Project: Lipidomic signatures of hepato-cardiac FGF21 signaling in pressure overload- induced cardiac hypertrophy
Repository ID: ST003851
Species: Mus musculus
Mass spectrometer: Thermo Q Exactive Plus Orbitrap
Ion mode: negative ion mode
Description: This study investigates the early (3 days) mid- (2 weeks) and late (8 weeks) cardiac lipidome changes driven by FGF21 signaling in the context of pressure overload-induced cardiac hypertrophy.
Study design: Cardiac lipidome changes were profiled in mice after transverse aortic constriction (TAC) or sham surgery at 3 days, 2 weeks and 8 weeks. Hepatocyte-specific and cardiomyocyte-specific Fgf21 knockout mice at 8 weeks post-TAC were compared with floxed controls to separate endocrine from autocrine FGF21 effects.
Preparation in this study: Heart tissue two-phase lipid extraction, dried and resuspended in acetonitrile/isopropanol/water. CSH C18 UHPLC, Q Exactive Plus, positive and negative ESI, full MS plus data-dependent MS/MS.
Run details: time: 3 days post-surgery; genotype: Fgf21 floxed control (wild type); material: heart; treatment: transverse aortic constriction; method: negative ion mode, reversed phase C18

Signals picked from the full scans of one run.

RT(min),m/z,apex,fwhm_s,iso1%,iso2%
9.36,937.4335,7.1e4,4,-,-
9.36,513.0363,6.8e4,6,-,-
9.37,639.0288,8.2e4,11,-,-
9.37,297.0168,8.1e4,22,-,-
9.37,787.5497,6.2e4,7,-,-
9.38,455.0144,8.7e4,13,-,-
9.38,1002.5231,8.0e4,7,-,-
9.38,659.0357,7.8e4,12,-,-
9.38,547.0411,6.3e4,6,-,-
9.39,1003.5215,1.2e5,8,61,-
9.39,559.0409,9.3e4,14,-,-
9.39,521.0439,8.5e4,9,-,-
9.39,557.0252,7.6e4,14,-,-
9.39,517.0309,7.0e4,43,-,-
9.39,567.0284,6.9e4,5,-,-
9.39,489.0379,6.2e4,6,-,-
9.39,677.0637,6.1e4,6,-,-
9.39,621.0381,6.1e4,39,-,-
9.40,766.5403,2.9e5,13,-,-
9.40,794.5706,2.0e5,10,-,-
9.40,297.1533,7.2e4,5,-,-
9.40,669.0401,5.9e4,10,-,-
9.41,833.6006,1.1e5,9,-,-
9.41,541.0502,9.2e4,13,-,-
9.41,507.0282,7.1e4,14,-,-
9.41,579.0479,6.0e4,5,-,-
9.42,633.0382,9.0e4,3,-,-
9.42,563.0159,8.8e4,16,-,-
9.42,317.0066,8.1e4,18,-,-
9.42,429.0193,6.3e4,4,-,-
9.42,234.9831,6.1e4,21,-,-
9.43,401.0065,1.0e5,5,-,-
9.43,671.0361,6.4e4,8,-,-
9.45,894.4732,1.2e5,12,-,-
9.45,413.0256,1.1e5,15,-,-
9.45,463.0222,1.1e5,13,-,-
9.45,527.0343,9.5e4,11,-,-
9.45,537.0382,6.6e4,7,-,-
9.46,789.8141,1.5e5,6,-,-
9.46,587.0348,8.1e4,7,-,-
